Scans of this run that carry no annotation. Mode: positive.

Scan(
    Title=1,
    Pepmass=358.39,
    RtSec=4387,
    msms=[
    (339.4628, 100),
    (340.4291, 71),
    (341.0753, 3)
]
)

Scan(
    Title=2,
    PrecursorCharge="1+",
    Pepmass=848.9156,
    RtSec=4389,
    msms=[
    (549.5836, 33),
    (551.6387, 13),
    (575.6221, 20),
    (577.5056, 26),
    (603.5909, 8),
    (773.9594, 5),
    (796.0335, 21),
    (814.0406, 71),
    (831.0054, 46),
    (831.9562, 100)
]
)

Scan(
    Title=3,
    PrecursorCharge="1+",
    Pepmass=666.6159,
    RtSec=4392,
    msms=[
    (300.2808, 8),
    (310.3855, 2),
    (369.3172, 100),
    (370.0251, 3),
    (576.7704, 13),
    (610.4088, 6),
    (647.7547, 9),
    (648.8061, 7),
    (649.7175, 8)
]
)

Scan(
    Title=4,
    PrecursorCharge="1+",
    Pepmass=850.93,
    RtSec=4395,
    msms=[
    (549.4472, 4),
    (551.5201, 19),
    (577.5384, 28),
    (579.5401, 4),
    (605.6776, 3),
    (795.7878, 5),
    (814.8913, 11),
    (815.9206, 16),
    (832.9333, 100),
    (833.8142, 8)
]
)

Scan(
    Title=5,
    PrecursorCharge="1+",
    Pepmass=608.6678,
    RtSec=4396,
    msms=[
    (296.3465, 19),
    (352.4249, 27),
    (590.7285, 100),
    (591.7282, 45)
]
)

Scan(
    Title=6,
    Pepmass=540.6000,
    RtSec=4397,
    msms=[
    (300.3251, 41),
    (301.3283, 100),
    (302.3317, 58),
    (329.3594, 5),
    (330.3630, 5),
    (339.3802, 7),
    (340.3835, 7)
]
)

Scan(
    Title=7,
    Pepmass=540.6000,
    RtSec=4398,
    msms=[
    (302.3444, 100),
    (329.4095, 3)
]
)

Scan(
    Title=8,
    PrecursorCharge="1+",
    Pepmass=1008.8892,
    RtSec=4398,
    msms=[
    (91.0536, 67),
    (93.0693, 44),
    (95.0849, 100),
    (105.0694, 50),
    (109.1007, 66),
    (119.0851, 53),
    (121.1007, 59),
    (131.0850, 45),
    (133.1008, 48),
    (135.1164, 43)
]
)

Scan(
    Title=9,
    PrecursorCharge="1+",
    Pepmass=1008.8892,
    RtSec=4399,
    msms=[
    (625.5842, 15),
    (653.5985, 17),
    (661.7482, 15),
    (685.6545, 6),
    (687.6909, 53),
    (707.7678, 8),
    (709.6935, 12),
    (715.7437, 18),
    (973.8813, 6),
    (991.9442, 100)
]
)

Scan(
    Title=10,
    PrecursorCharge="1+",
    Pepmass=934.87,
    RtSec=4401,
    msms=[
    (578.5898, 48),
    (579.5715, 42),
    (605.6754, 57),
    (606.6601, 100),
    (607.6010, 94),
    (633.6656, 51),
    (634.6691, 64),
    (635.6389, 70),
    (661.6566, 61),
    (917.9351, 55)
]
)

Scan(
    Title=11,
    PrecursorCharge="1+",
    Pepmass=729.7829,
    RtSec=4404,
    msms=[
    (477.5142, 12),
    (519.5702, 12),
    (547.5927, 11),
    (589.7107, 11),
    (603.6325, 11),
    (631.7744, 12),
    (645.6710, 11),
    (659.7065, 15),
    (673.7546, 15),
    (711.7794, 100)
]
)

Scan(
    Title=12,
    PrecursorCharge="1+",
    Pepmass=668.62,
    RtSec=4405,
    msms=[
    (106.1383, 78),
    (125.1114, 75),
    (149.1313, 100),
    (186.9677, 82),
    (255.8142, 77),
    (308.9062, 83),
    (501.9046, 83)
]
)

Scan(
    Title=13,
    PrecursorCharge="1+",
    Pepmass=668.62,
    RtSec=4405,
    msms=[
    (295.3618, 50),
    (340.0793, 24),
    (369.3414, 32),
    (370.3776, 80),
    (522.6003, 23),
    (578.6671, 27),
    (650.5700, 100),
    (651.6866, 68),
    (652.3073, 53),
    (659.9048, 30)
]
)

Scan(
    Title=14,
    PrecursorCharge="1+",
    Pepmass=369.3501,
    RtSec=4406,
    msms=[
    (109.1007, 6),
    (135.1165, 10),
    (147.1165, 14),
    (149.1321, 6),
    (161.1321, 13),
    (175.1476, 6),
    (215.1789, 5),
    (243.2101, 6),
    (259.2416, 6),
    (369.3508, 100)
]
)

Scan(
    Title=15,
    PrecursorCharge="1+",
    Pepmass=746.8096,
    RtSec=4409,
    msms=[
    (184.0116, 14),
    (284.2084, 5),
    (326.3829, 4),
    (338.3898, 4),
    (340.3578, 11),
    (605.5295, 30),
    (710.7054, 6),
    (711.8121, 16),
    (728.7834, 57),
    (729.8004, 100)
]
)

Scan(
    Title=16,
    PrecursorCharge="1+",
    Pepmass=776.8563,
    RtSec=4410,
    msms=[
    (169.1150, 3),
    (370.3215, 5),
    (758.6002, 13),
    (759.7637, 100)
]
)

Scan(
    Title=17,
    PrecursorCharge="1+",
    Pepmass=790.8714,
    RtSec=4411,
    msms=[
    (296.3310, 1),
    (506.5657, 1),
    (520.5817, 1),
    (534.5972, 11),
    (535.5999, 4),
    (538.5914, 1),
    (562.6285, 1),
    (772.8631, 3),
    (773.8671, 2),
    (790.8732, 100)
]
)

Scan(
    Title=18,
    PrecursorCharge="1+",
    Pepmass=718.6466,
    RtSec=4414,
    msms=[
    (184.1335, 2),
    (369.3593, 100),
    (434.6630, 3),
    (436.4810, 3),
    (577.6514, 6),
    (689.8927, 2),
    (700.7903, 10),
    (701.7069, 16)
]
)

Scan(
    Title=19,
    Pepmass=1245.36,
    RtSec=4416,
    msms=[
    (608.7679, 90),
    (609.6887, 84),
    (636.8169, 96),
    (637.7111, 100),
    (638.4830, 2)
]
)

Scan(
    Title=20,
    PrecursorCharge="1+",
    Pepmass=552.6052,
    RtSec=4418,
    msms=[
    (282.3149, 3),
    (296.3304, 9),
    (300.3253, 14),
    (310.3461, 27),
    (314.3412, 4),
    (338.3773, 5),
    (356.3880, 4),
    (464.5177, 6),
    (534.5968, 4),
    (552.6066, 100)
]
)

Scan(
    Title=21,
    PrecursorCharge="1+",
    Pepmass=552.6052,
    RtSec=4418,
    msms=[
    (272.2987, 8),
    (296.3434, 22),
    (300.3575, 100),
    (314.3757, 35),
    (352.4301, 4),
    (454.6523, 5),
    (482.7086, 5),
    (492.5823, 4),
    (534.6511, 34),
    (535.7338, 19)
]
)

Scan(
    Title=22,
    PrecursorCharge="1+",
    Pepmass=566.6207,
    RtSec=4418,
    msms=[
    (272.2943, 3),
    (282.3148, 100),
    (286.3094, 4),
    (300.3253, 6),
    (394.4398, 2),
    (436.4864, 18),
    (478.5338, 6),
    (566.6193, 15)
]
)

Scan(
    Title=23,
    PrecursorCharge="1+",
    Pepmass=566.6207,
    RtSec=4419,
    msms=[
    (272.3343, 7),
    (282.3262, 100),
    (286.3549, 10),
    (300.3479, 17),
    (310.3701, 4),
    (352.4253, 3),
    (394.4766, 5),
    (436.5150, 49),
    (478.5662, 18),
    (520.6657, 2)
]
)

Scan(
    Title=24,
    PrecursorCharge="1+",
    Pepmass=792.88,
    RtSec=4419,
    msms=[
    (296.3310, 14),
    (297.3343, 10),
    (534.5973, 41),
    (535.5999, 100),
    (536.6036, 23),
    (539.5942, 9),
    (563.6312, 10),
    (773.8661, 38),
    (774.8702, 14),
    (792.8795, 81)
]
)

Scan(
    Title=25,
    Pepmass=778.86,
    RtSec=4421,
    msms=[
    (370.4481, 2),
    (371.4185, 5),
    (372.4242, 6),
    (390.3458, 2),
    (392.2548, 3),
    (743.7853, 5),
    (760.0292, 6),
    (761.0795, 27),
    (761.8954, 100)
]
)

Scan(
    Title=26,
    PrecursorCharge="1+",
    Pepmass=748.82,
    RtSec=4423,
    msms=[
    (184.0730, 18),
    (244.2626, 4),
    (268.2986, 4),
    (272.2944, 12),
    (296.3308, 4),
    (300.3254, 16),
    (356.3883, 13),
    (426.4298, 3),
    (730.8168, 4),
    (748.8256, 100)
]
)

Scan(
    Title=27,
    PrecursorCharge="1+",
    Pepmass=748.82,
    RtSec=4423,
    msms=[
    (184.1002, 7),
    (272.2559, 11),
    (300.3463, 14),
    (328.2445, 5),
    (338.3492, 5),
    (356.3643, 23),
    (364.1835, 6),
    (426.4167, 25),
    (730.8183, 44),
    (731.7718, 100)
]
)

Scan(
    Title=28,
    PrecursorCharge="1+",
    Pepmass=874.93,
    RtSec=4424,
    msms=[
    (575.5478, 4),
    (577.6475, 3),
    (601.5613, 3),
    (800.9283, 4),
    (821.9545, 13),
    (839.9482, 100),
    (857.0547, 13),
    (857.9804, 26)
]
)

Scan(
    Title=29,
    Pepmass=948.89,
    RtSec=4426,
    msms=[
    (311.3442, 4),
    (593.6658, 6),
    (633.6555, 12),
    (647.6890, 100),
    (648.6985, 5),
    (649.6910, 52),
    (664.7400, 8),
    (675.7274, 6),
    (931.9873, 3)
]
)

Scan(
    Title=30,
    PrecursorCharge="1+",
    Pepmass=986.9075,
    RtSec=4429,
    msms=[
    (577.5534, 5),
    (603.5480, 34),
    (631.5922, 50),
    (659.6138, 65),
    (685.6543, 2),
    (687.6609, 100),
    (713.6572, 5),
    (715.6850, 19),
    (951.8662, 2),
    (969.8825, 41)
]
)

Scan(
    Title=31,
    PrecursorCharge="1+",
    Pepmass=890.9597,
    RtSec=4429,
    msms=[
    (577.6351, 4),
    (591.6813, 18),
    (617.7364, 12),
    (619.4916, 5),
    (815.1150, 6),
    (816.0649, 6),
    (838.0638, 22),
    (855.9860, 77),
    (872.9783, 41),
    (874.0134, 100)
]
)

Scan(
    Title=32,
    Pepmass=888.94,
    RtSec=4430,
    msms=[
    (283.1447, 5),
    (325.3691, 6),
    (367.3602, 6),
    (381.3784, 5),
    (604.6782, 8),
    (835.9800, 10),
    (853.1414, 10),
    (853.9677, 53),
    (870.9481, 62),
    (871.9362, 100)
]
)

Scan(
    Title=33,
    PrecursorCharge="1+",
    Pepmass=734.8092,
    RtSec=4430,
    msms=[
    (97.1006, 3),
    (111.1164, 4),
    (184.0729, 100),
    (282.3127, 3),
    (338.3765, 6),
    (354.3709, 6),
    (356.3873, 19),
    (580.5991, 3),
    (688.7629, 3),
    (734.8117, 21)
]
)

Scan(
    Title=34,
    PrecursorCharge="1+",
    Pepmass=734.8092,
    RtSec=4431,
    msms=[
    (184.0866, 10),
    (356.3913, 11),
    (580.6557, 3),
    (610.7574, 2),
    (688.7895, 5),
    (716.8917, 13),
    (717.7825, 100)
]
)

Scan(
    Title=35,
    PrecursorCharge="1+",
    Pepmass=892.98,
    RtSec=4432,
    msms=[
    (619.7153, 2),
    (837.9565, 6),
    (857.0740, 13),
    (858.0345, 13),
    (875.0806, 100),
    (876.0139, 7)
]
)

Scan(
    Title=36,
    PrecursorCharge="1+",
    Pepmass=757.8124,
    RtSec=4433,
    msms=[
    (519.5848, 11),
    (533.6724, 8),
    (547.5908, 8),
    (589.6536, 9),
    (603.7081, 12),
    (631.7702, 11),
    (645.7779, 10),
    (673.7649, 10),
    (701.8986, 8),
    (739.8817, 100)
]
)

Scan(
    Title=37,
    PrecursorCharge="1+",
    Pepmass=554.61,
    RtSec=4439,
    msms=[
    (282.3145, 3),
    (283.3182, 8),
    (284.3221, 4),
    (296.3308, 7),
    (297.3338, 8),
    (356.3878, 21),
    (357.3910, 81),
    (358.3943, 68),
    (535.6000, 9),
    (554.6136, 100)
]
)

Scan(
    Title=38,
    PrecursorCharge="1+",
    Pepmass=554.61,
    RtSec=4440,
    msms=[
    (358.4226, 100)
]
)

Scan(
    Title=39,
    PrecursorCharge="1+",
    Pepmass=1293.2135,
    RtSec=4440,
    msms=[
    (666.6678, 68),
    (667.7306, 85),
    (668.5557, 20),
    (695.6363, 29),
    (1040.9030, 32),
    (1041.9469, 90),
    (1042.8774, 58),
    (1081.8868, 25),
    (1275.8103, 24),
    (1276.4520, 100)
]
)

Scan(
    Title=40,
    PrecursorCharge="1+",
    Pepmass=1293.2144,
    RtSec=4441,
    msms=[
    (638.6868, 13),
    (666.6204, 78),
    (667.5966, 18),
    (680.6991, 13),
    (708.7227, 12),
    (1042.0641, 34),
    (1081.8893, 10),
    (1233.3800, 10),
    (1235.4475, 11),
    (1275.5327, 100)
]
)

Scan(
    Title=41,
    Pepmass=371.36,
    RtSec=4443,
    msms=[
    (162.1470, 65),
    (204.1480, 60),
    (234.2134, 46),
    (244.2213, 100),
    (245.2726, 78),
    (258.2415, 58),
    (259.2433, 70),
    (260.2587, 49),
    (261.3114, 56),
    (289.2378, 61)
]
)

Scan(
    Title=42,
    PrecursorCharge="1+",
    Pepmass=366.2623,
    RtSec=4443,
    msms=[
    (207.1570, 11),
    (305.2623, 10),
    (309.1829, 100),
    (311.2122, 19),
    (321.2881, 14),
    (322.3768, 35),
    (330.3157, 20),
    (340.1246, 14),
    (348.3014, 81),
    (349.3925, 96)
]
)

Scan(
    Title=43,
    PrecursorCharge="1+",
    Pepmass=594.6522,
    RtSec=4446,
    msms=[
    (272.3183, 100),
    (282.3414, 3),
    (300.3524, 31),
    (310.3336, 3),
    (338.4150, 9),
    (352.4361, 5),
    (356.4351, 10),
    (394.4588, 3)
]
)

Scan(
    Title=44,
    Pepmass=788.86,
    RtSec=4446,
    msms=[
    (109.1007, 3),
    (111.1164, 2),
    (123.1164, 3),
    (137.1320, 2),
    (184.0728, 100),
    (185.0758, 3),
    (284.2933, 4),
    (770.8216, 3),
    (771.8298, 7),
    (788.8530, 75)
]
)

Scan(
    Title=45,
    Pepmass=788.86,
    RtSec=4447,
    msms=[
    (184.0302, 22),
    (284.2502, 5),
    (603.6643, 7),
    (647.7775, 4),
    (690.7925, 3),
    (752.9094, 5),
    (753.8901, 17),
    (770.0039, 6),
    (770.9341, 47),
    (771.9076, 100)
]
)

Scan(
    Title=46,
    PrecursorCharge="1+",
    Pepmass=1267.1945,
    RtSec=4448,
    msms=[
    (638.6231, 23),
    (682.7983, 14),
    (706.7018, 11),
    (1127.5133, 9),
    (1207.3110, 15),
    (1223.1852, 10),
    (1231.1544, 24),
    (1232.4006, 12),
    (1249.3219, 100),
    (1250.5624, 26)
]
)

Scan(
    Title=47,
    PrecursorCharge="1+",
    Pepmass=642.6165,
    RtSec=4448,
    msms=[
    (110.1040, 64),
    (123.1164, 100),
    (206.1224, 61),
    (251.9864, 61),
    (372.0974, 77),
    (381.2950, 60),
    (385.3090, 61),
    (404.4200, 67),
    (460.8910, 60),
    (538.5815, 83)
]
)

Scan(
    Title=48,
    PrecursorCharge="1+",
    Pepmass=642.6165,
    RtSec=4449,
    msms=[
    (268.3087, 34),
    (341.1486, 12),
    (369.4031, 15),
    (530.4523, 54),
    (531.4371, 31),
    (586.7357, 17),
    (606.8006, 28),
    (624.5794, 87),
    (625.5450, 100),
    (634.2196, 13)
]
)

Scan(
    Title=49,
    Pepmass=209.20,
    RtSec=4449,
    msms=[
    (139.1212, 13),
    (149.0318, 100),
    (167.1158, 48),
    (168.2187, 3),
    (189.9028, 3),
    (191.0880, 96)
]
)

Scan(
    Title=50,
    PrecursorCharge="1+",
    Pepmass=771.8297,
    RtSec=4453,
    msms=[
    (474.5369, 11),
    (533.6420, 8),
    (575.6664, 8),
    (631.7495, 8),
    (645.6868, 8),
    (687.8043, 12),
    (701.7931, 9),
    (715.8238, 11),
    (744.9407, 17),
    (753.9212, 100)
]
)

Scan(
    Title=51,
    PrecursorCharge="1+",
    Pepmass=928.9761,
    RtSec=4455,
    msms=[
    (629.6312, 3),
    (645.7487, 2),
    (646.6635, 2),
    (871.1264, 3),
    (872.9786, 6),
    (876.0056, 3),
    (893.1465, 5),
    (894.1205, 15),
    (911.0614, 41),
    (912.0138, 100)
]
)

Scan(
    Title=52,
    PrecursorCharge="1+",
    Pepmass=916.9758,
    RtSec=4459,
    msms=[
    (843.0406, 3),
    (863.9813, 13),
    (881.3757, 8),
    (882.0268, 100),
    (899.0926, 12),
    (900.0210, 26)
]
)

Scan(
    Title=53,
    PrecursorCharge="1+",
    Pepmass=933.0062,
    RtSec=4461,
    msms=[
    (577.6258, 7),
    (605.5696, 16),
    (631.6282, 7),
    (633.6275, 15),
    (659.6175, 10),
    (857.9553, 5),
    (880.1135, 20),
    (897.9872, 86),
    (915.1069, 33),
    (915.9966, 100)
]
)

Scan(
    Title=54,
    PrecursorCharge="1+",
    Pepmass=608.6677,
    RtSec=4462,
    msms=[
    (282.3150, 12),
    (286.3097, 1),
    (296.3306, 4),
    (300.3253, 1),
    (352.3932, 5),
    (436.4866, 1),
    (520.5799, 1),
    (590.6587, 4),
    (591.6624, 1),
    (608.6691, 100)
]
)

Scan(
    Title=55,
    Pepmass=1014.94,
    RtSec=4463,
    msms=[
    (603.5481, 19),
    (605.6022, 2),
    (631.6156, 9),
    (659.6266, 74),
    (687.6420, 100),
    (713.6769, 3),
    (715.6887, 64),
    (743.7429, 3),
    (997.9321, 36)
]
)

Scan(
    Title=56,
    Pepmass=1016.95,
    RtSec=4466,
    msms=[
    (604.6401, 13),
    (659.6824, 14),
    (660.6620, 56),
    (661.6715, 70),
    (687.7285, 49),
    (688.7504, 70),
    (689.7096, 100),
    (716.7498, 43),
    (717.7471, 52),
    (999.9639, 65)
]
)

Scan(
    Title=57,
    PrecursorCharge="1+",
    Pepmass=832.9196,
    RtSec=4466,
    msms=[
    (184.0729, 13),
    (520.5797, 2),
    (534.5965, 1),
    (576.6426, 3),
    (590.6578, 2),
    (814.9091, 3),
    (815.9116, 1),
    (832.9176, 100)
]
)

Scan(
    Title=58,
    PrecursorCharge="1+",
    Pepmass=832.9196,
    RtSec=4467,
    msms=[
    (184.0601, 12),
    (520.5932, 7),
    (576.7906, 9),
    (590.7379, 4),
    (814.9973, 59),
    (815.9561, 100)
]
)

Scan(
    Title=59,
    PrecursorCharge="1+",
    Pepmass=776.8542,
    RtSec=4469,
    msms=[
    (184.0730, 2),
    (216.2317, 1),
    (268.2994, 3),
    (272.2941, 13),
    (282.3148, 3),
    (296.3304, 6),
    (300.3253, 26),
    (356.3879, 5),
    (758.8467, 4),
    (776.8563, 100)
]
)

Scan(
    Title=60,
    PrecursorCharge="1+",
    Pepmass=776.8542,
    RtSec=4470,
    msms=[
    (272.2469, 9),
    (296.2905, 3),
    (300.3182, 25),
    (301.3745, 2),
    (356.3948, 8),
    (730.8965, 3),
    (758.2095, 3),
    (759.0054, 30),
    (759.8453, 100)
]
)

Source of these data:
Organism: Homo sapiens
MS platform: LTQ Orbitrap Velos
Preparation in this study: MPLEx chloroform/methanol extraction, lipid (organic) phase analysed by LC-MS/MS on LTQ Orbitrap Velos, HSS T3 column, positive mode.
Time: 12 h
Extract: MPLEx chloroform phase (lipids)
Treatment: icMERS-CoV infection
Material: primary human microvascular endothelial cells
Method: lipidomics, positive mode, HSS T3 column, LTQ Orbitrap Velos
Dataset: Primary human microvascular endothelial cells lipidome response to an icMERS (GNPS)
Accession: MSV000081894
